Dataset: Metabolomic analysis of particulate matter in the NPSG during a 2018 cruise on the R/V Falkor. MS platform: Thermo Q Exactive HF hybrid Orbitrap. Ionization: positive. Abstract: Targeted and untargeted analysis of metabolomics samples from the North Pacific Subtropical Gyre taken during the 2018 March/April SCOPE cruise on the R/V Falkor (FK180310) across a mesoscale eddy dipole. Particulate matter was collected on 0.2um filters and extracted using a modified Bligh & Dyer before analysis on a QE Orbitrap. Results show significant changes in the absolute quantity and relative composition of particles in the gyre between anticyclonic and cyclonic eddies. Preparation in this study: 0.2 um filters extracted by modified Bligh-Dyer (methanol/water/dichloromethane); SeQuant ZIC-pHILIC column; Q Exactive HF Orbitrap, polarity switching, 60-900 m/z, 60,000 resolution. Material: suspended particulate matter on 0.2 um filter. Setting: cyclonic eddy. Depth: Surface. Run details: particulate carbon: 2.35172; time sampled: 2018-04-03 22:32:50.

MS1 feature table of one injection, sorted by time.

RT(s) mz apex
424 396.223 5.7e4
424 105.074 4.8e4
425 228.135 1.9e5
425 123.085 8.8e4
425 172.116 8.1e4
425 172.133 7.3e4
425 153.102 5.8e4
425 221.024 5.6e4
425 274.129 5.6e4
425 200.092 5.4e4
425 281.175 4.9e4
425 252.144 4.6e4
425 125.130 7.4e4
425 182.081 5.3e4
425 243.160 5.2e4
425 317.160 5.2e4
427 142.002 6.5e4
427 336.166 4.4e4
428 198.124 1.5e5
428 124.004 5.7e4
428 260.186 5.7e4
428 220.154 5.2e4
428 110.105 5.1e4
428 169.069 4.8e4
428 113.071 4.8e4
429 192.102 6.3e4
429 214.108 6.1e4
429 318.155 6.0e4
429 366.249 5.4e4
430 213.112 1.5e5
430 175.112 6.3e4
430 103.087 4.5e4
431 225.123 6.2e4
431 141.031 4.8e4
432 140.038 6.1e4
432 354.051 5.1e4
433 116.002 4.9e4
434 161.137 1.3e5
435 119.069 5.5e4
435 381.231 4.2e4
435 143.067 7.7e4
435 163.033 6.1e4
435 173.117 5.8e4
435 262.129 5.2e4
435 240.123 5.1e4
436 158.015 1.3e5
437 156.079 7.9e4
437 84.045 6.9e4
438 172.072 6.6e4
438 85.077 6.2e4
439 318.228 4.6e4
440 189.098 1.0e5
440 432.259 4.5e4
441 95.049 9.6e4
441 191.107 7.2e4
441 101.071 5.5e4
441 274.201 5.5e4
441 271.191 5.3e4
442 223.064 1.6e5
442 181.127 1.4e5
442 186.160 6.5e4
442 204.160 6.3e4
442 152.082 5.6e4
442 259.154 5.5e4
442 272.186 5.2e4
442 140.107 5.2e4
442 83.086 4.8e4
443 196.097 1.0e5
443 284.099 6.4e4
443 129.066 5.1e4
444 244.191 4.9e4
445 113.096 7.1e4
445 157.170 5.5e4
445 194.118 2.8e5
445 192.123 9.0e4
445 357.191 5.7e4
446 145.050 1.4e5
446 177.132 6.4e4
447 184.105 5.2e4
448 336.326 5.4e4
449 366.051 6.8e4
449 185.957 6.8e4
449 200.934 6.0e4
449 145.927 5.6e4
449 139.087 5.1e4
450 228.982 1.9e5
450 76.103 8.3e4
450 273.170 5.4e4
450 137.133 4.5e4
451 180.045 1.3e5
451 251.985 6.3e4
451 165.064 5.4e4
451 95.546 5.3e4
452 95.050 1.0e5
452 317.160 5.4e4
453 283.907 1.8e5
453 154.072 1.4e5
453 281.909 8.3e4
453 192.102 5.5e4
453 101.108 4.6e4
